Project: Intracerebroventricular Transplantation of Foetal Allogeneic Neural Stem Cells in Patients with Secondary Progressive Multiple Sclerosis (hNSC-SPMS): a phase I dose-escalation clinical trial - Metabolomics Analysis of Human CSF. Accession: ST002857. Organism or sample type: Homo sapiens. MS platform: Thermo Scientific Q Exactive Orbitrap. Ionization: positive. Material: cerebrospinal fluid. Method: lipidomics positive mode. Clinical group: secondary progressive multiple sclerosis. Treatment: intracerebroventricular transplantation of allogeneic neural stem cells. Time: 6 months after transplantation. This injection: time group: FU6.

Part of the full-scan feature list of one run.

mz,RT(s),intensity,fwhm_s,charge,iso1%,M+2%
188.1756,34,3.8e4,44,-,-,-
427.9903,34,3.1e4,27,-,-,-
289.9803,34,3.0e4,37,-,-,-
739.0206,36,1.7e5,19,-,-,-
590.9926,36,1.5e5,25,-,-,-
222.0049,36,9.5e4,61,-,-,-
228.2684,36,6.7e4,10,-,-,-
198.9889,36,5.8e4,41,-,-,-
699.0067,36,3.5e4,9,-,-,-
154.1200,36,2.7e4,9,-,-,-
154.0836,36,2.3e4,9,-,-,-
400.1810,36,2.1e4,9,-,-,-
249.0014,37,1.7e5,44,-,-,-
372.1581,37,1.6e5,8,-,-,-
340.0535,37,1.0e5,9,-,-,-
183.0114,37,8.0e4,44,-,-,-
617.0045,37,5.1e4,15,-,-,-
374.1553,37,5.0e4,5,-,-,-
225.1482,37,4.8e4,5,-,-,-
363.0149,37,4.5e4,5,-,-,-
837.0003,37,3.7e4,13,-,-,-
527.9604,37,3.2e4,14,-,-,-
741.0209,37,3.1e4,10,-,-,-
249.0080,37,3.1e4,36,-,-,-
489.0706,37,3.0e4,6,-,-,-
424.2173,37,2.6e4,10,-,-,-
277.1763,37,2.3e4,12,-,-,-
355.0279,38,1.2e5,8,-,-,-
672.9949,38,1.1e5,20,1,20,-
598.9767,38,7.6e4,20,-,-,-
360.9580,38,6.6e4,42,-,-,-
361.0356,38,5.9e4,8,-,-,-
535.0017,38,5.6e4,22,-,-,-
596.2232,38,1.9e4,9,-,-,-
452.9978,39,8.9e4,26,-,-,-
241.0358,39,7.4e4,65,-,-,-
415.1511,39,5.9e4,13,-,-,-
369.2612,39,3.1e4,6,-,-,-
524.9650,39,2.4e4,6,-,-,-
208.0249,39,2.4e4,36,-,-,-
206.0273,41,1.5e5,45,-,-,-
345.0463,41,1.4e5,6,-,-,-
288.9918,41,1.4e5,39,-,-,-
309.2056,41,1.3e5,5,-,-,-
279.0298,41,9.5e4,6,-,-,-
339.0422,41,9.0e4,5,-,-,-
286.0364,41,7.4e4,6,-,-,-
407.1011,41,6.8e4,6,-,-,-
363.9547,41,6.6e4,42,-,-,-
367.0409,41,6.0e4,8,-,-,-
367.0283,41,5.5e4,5,-,-,-
326.0643,41,5.1e4,8,-,-,-
385.1190,41,4.3e4,8,-,-,-
287.0344,41,4.2e4,10,-,-,-
361.0238,41,4.0e4,6,-,-,-
370.9950,42,5.2e4,32,-,-,-
331.1877,42,3.5e4,8,-,-,-
146.1174,43,2.5e4,35,-,-,-
183.0978,45,4.0e4,41,-,-,-
154.0974,45,3.0e4,39,-,-,-
241.2159,45,2.9e4,31,-,-,-
171.1127,45,2.2e4,14,-,-,-
397.0830,46,2.1e5,6,1,33,29
338.1081,46,2.0e5,8,-,-,-
209.0113,46,1.9e5,6,-,-,-
331.1054,46,1.9e5,8,-,-,-
329.1262,46,1.9e5,8,-,-,-
137.7192,46,1.9e5,6,-,-,-
249.0573,46,1.9e5,6,-,-,-
229.0188,46,1.8e5,6,-,-,-
285.1173,46,1.8e5,6,-,-,-
251.0367,46,1.7e5,6,-,-,-
334.1158,46,1.6e5,6,-,-,-
230.0004,46,1.5e5,6,-,-,-
375.0302,46,1.4e5,6,-,-,-
230.9806,46,1.3e5,6,-,-,-
359.1188,46,1.1e5,6,-,-,-
252.0348,46,1.1e5,6,-,-,-
210.9906,46,1.1e5,5,-,-,-
302.0570,46,1.1e5,6,-,-,-
265.0893,46,1.1e5,8,-,-,-
266.0867,46,1.1e5,8,-,-,-
230.9980,46,1.0e5,6,-,-,-
286.0994,46,8.9e4,8,-,-,-
287.0966,46,8.1e4,6,-,-,-
208.0315,46,8.1e4,6,-,-,-
253.9963,46,7.7e4,5,-,-,-
343.0884,46,7.6e4,5,-,-,-
441.0598,46,7.1e4,5,-,-,-
254.0140,46,6.9e4,5,-,-,-
357.1390,46,6.4e4,5,-,-,-
192.9794,46,6.4e4,6,-,-,-
413.0602,46,5.4e4,5,-,-,-
270.0676,46,5.3e4,8,-,-,-
179.8771,46,4.8e4,5,-,-,-
303.0555,46,4.3e4,5,-,-,-
268.0887,46,4.2e4,6,-,-,-
209.0285,46,4.1e4,5,-,-,-
670.2421,46,3.1e4,33,-,-,-
291.1939,46,2.9e4,13,-,-,-
338.3411,46,2.4e4,26,-,-,-
466.9799,46,2.4e4,15,-,-,-
165.0007,47,5.2e4,27,-,-,-
513.0065,47,4.8e4,33,-,-,-
362.9567,47,4.1e4,37,-,-,-
220.9709,47,2.4e4,27,-,-,-
155.1177,47,2.2e4,22,-,-,-
185.1283,47,2.0e4,15,-,-,-
397.2007,48,1.6e5,6,-,-,-
519.1963,48,1.2e5,6,-,-,-
295.1173,48,1.1e5,6,-,-,-
180.9782,48,8.4e4,65,-,-,-
135.0803,48,7.9e4,8,-,-,-
516.3320,48,5.3e4,5,-,-,-
529.2910,48,4.5e4,10,-,-,-
144.0324,48,4.0e4,56,-,-,-
304.0079,48,3.9e4,39,-,-,-
143.0356,48,3.2e4,33,-,-,-
446.2531,50,1.0e5,9,-,-,-
227.1057,50,8.0e4,79,-,-,-
488.2999,50,7.3e4,6,-,-,-
431.0036,50,6.6e4,33,1,35,-
202.1286,50,5.1e4,81,-,-,-
281.9516,50,4.6e4,41,-,-,-
490.2798,50,4.3e4,6,-,-,-
568.9983,50,4.0e4,33,-,-,-
595.0094,50,3.3e4,32,-,-,-
540.1460,50,3.2e4,22,-,-,-
635.0235,50,3.0e4,27,-,-,-
346.9784,50,2.8e4,17,-,-,-
762.1786,50,2.7e4,18,-,-,-
471.0182,51,8.1e4,49,1,36,-
553.0209,51,4.8e4,37,1,48,-
494.1725,51,3.0e4,36,-,-,-
407.1829,51,2.4e4,8,-,-,-
157.0971,51,2.1e4,19,-,-,-
277.1756,51,2.0e4,21,-,-,-
612.1640,51,2.0e4,10,-,-,-
206.0773,52,8.2e4,41,-,-,-
390.0166,52,4.6e4,56,-,-,-
199.0389,52,4.3e4,56,-,-,-
300.2893,52,3.5e4,10,-,-,-
371.3155,52,2.5e4,24,-,-,-
187.0827,52,2.2e4,18,-,-,-
206.1750,52,2.0e4,19,-,-,-
582.2063,52,1.8e4,8,-,-,-
429.0078,52,1.8e4,18,-,-,-
183.0614,53,1.3e5,84,-,-,-
391.0121,53,3.9e4,33,-,-,-
158.1175,53,2.6e4,39,-,-,-
185.0590,53,2.4e4,18,-,-,-
249.1847,55,4.4e4,8,-,-,-
243.1189,55,3.1e4,32,-,-,-
202.0559,56,4.9e4,37,-,-,-
328.3211,56,2.8e4,9,-,-,-
225.0716,56,2.7e4,16,-,-,-
200.1131,56,2.1e4,17,-,-,-
160.0454,57,5.6e4,59,-,-,-
307.0624,57,3.3e4,28,-,-,-
140.0681,57,2.2e4,16,-,-,-
239.1488,57,2.0e4,17,-,-,-
242.0891,57,1.7e4,14,-,-,-
167.0484,59,1.5e5,61,-,-,-
222.0550,59,5.9e4,68,-,-,-
226.1089,59,5.6e4,76,-,-,-
457.1981,59,5.3e4,26,-,-,-
166.0543,59,5.2e4,66,-,-,-
446.9797,59,2.1e4,18,-,-,-
279.2317,59,1.8e4,12,-,-,-
158.0124,60,1.3e5,60,-,-,-
228.2684,60,9.3e4,10,-,-,-
486.9953,60,6.8e4,36,-,-,-
505.1980,60,6.8e4,29,-,-,-
179.0763,60,6.7e4,24,-,-,-
415.1509,60,6.2e4,17,-,-,-
363.1559,60,3.1e4,21,-,-,-
262.1495,60,2.8e4,21,-,-,-
160.0818,60,2.1e4,9,-,-,-
280.9541,60,1.9e4,16,-,-,-
349.0004,61,8.0e4,29,1,36,-
381.1666,61,3.2e4,18,-,-,-
400.1805,61,2.1e4,9,-,-,-
139.1229,61,1.8e4,16,-,-,-
182.0661,63,2.5e4,27,-,-,-
429.0467,64,1.5e5,9,1,28,29
244.1030,64,8.8e4,84,-,-,-
391.0905,64,5.2e4,8,-,-,-
200.0229,64,3.5e4,30,-,-,-
442.2277,64,3.3e4,19,-,-,-
364.0161,64,2.6e4,19,-,-,-
347.1208,64,2.5e4,17,-,-,-
374.0805,64,2.4e4,9,-,-,-
209.0809,64,1.9e4,13,-,-,-
177.0798,64,1.7e4,14,-,-,-
503.0654,65,1.5e5,8,1,32,33
297.2034,65,1.1e5,5,-,-,-
465.1097,65,4.3e4,5,-,-,-
290.2686,65,2.9e4,18,-,-,-
368.0713,65,2.8e4,18,-,-,-
168.1019,65,2.7e4,37,-,-,-
